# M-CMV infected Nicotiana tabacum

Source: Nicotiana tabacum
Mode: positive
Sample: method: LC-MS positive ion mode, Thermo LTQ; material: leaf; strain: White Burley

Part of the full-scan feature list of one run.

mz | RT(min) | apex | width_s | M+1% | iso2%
885.7 | 6.28 | 7.8e4 | 11 | - | -
879.7 | 6.28 | 5.0e4 | 3 | - | -
840.3 | 6.28 | 4.8e4 | 5 | - | -
666.4 | 6.28 | 4.4e4 | 8 | - | -
773.8 | 6.28 | 4.4e4 | 4 | 61 | -
141.1 | 6.28 | 2.6e4 | 5 | - | -
638.5 | 6.28 | 2.1e4 | 3 | - | -
812.6 | 6.28 | 1.7e4 | 8 | - | -
803.5 | 6.28 | 1.6e4 | 2 | - | -
627.7 | 6.28 | 1.4e4 | 3 | - | -
861.7 | 6.28 | 1.4e4 | 11 | - | -
904.2 | 6.29 | 6.7e4 | 4 | 71 | -
907.3 | 6.29 | 4.5e4 | 3 | - | -
615.8 | 6.29 | 2.2e4 | 4 | - | -
791.6 | 6.29 | 2.0e4 | 6 | - | -
919.6 | 6.29 | 1.8e4 | 5 | 68 | -
208.1 | 6.29 | 1.7e4 | 24 | - | -
917.7 | 6.29 | 1.7e4 | 6 | 79 | -
577.6 | 6.29 | 1.7e4 | 2 | - | -
868.1 | 6.29 | 1.6e4 | 5 | - | -
788.4 | 6.29 | 1.6e4 | 2 | - | -
734.8 | 6.29 | 1.6e4 | 5 | 59 | -
931.2 | 6.29 | 1.5e4 | 4 | - | -
876.1 | 6.29 | 1.4e4 | 2 | - | -
854.2 | 6.30 | 3.3e4 | 6 | 50 | -
879.2 | 6.30 | 1.8e4 | 5 | - | -
573.2 | 6.31 | 7.4e4 | 2 | 28 | 10
589.8 | 6.31 | 5.3e4 | 4 | - | -
595.5 | 6.31 | 3.0e4 | 3 | - | -
617.2 | 6.31 | 2.0e4 | 3 | - | -
203.0 | 6.32 | 3.5e4 | 18 | - | -
572.5 | 6.32 | 2.3e4 | 3 | - | -
790.3 | 6.32 | 1.7e4 | 2 | - | -
589.2 | 6.32 | 1.4e4 | 5 | - | -
200.9 | 6.32 | 6.0e4 | 11 | - | -
204.1 | 6.32 | 4.9e4 | 32 | - | -
202.0 | 6.32 | 2.9e4 | 39 | - | -
376.2 | 6.32 | 2.1e4 | 6 | - | -
212.1 | 6.32 | 2.0e4 | 22 | - | -
224.0 | 6.32 | 1.8e4 | 3 | - | -
286.4 | 6.33 | 1.4e4 | 3 | - | -
200.0 | 6.34 | 3.2e4 | 34 | - | -
162.0 | 6.34 | 1.8e4 | 10 | - | -
86.1 | 6.35 | 1.6e4 | 12 | - | -
205.1 | 6.36 | 7.0e4 | 23 | - | -
295.1 | 6.36 | 3.8e4 | 9 | - | -
303.4 | 6.36 | 2.3e4 | 6 | - | -
231.7 | 6.36 | 1.5e4 | 5 | - | -
196.9 | 6.37 | 6.8e4 | 23 | - | -
295.9 | 6.37 | 3.0e4 | 13 | - | -
233.1 | 6.37 | 1.4e4 | 17 | - | -
220.1 | 6.38 | 1.7e4 | 17 | - | -
297.0 | 6.38 | 1.4e4 | 9 | - | -
94.1 | 6.38 | 2.7e4 | 19 | - | -
98.9 | 6.38 | 2.3e4 | 30 | - | -
305.2 | 6.40 | 2.4e4 | 26 | 35 | 26
193.2 | 6.40 | 1.4e4 | 10 | - | -
105.1 | 6.41 | 3.7e4 | 25 | - | -
288.1 | 6.43 | 1.9e4 | 16 | - | -
216.1 | 6.43 | 1.5e4 | 37 | - | -
309.0 | 6.44 | 1.4e4 | 23 | - | -
246.0 | 6.45 | 2.1e4 | 7 | - | -
80.2 | 6.45 | 1.4e4 | 12 | - | -
186.1 | 6.45 | 5.8e4 | 29 | - | -
189.0 | 6.45 | 1.5e4 | 27 | - | -
219.0 | 6.45 | 1.3e4 | 16 | - | -
188.1 | 6.46 | 2.3e4 | 27 | - | -
213.0 | 6.47 | 3.6e4 | 3 | - | -
217.1 | 6.47 | 2.6e4 | 38 | - | -
218.1 | 6.47 | 1.5e4 | 30 | - | -
82.8 | 6.48 | 3.7e4 | 25 | - | -
179.3 | 6.50 | 2.3e4 | 10 | - | -
194.0 | 6.51 | 3.6e4 | 24 | - | -
165.0 | 6.53 | 3.4e4 | 40 | - | -
115.2 | 6.56 | 4.5e4 | 15 | - | -
286.2 | 6.56 | 1.4e4 | 21 | - | -
211.0 | 6.61 | 1.9e4 | 31 | - | -
209.2 | 6.70 | 2.1e4 | 30 | - | -
209.9 | 6.71 | 6.7e4 | 31 | - | -
95.4 | 6.74 | 3.6e4 | 5 | - | -
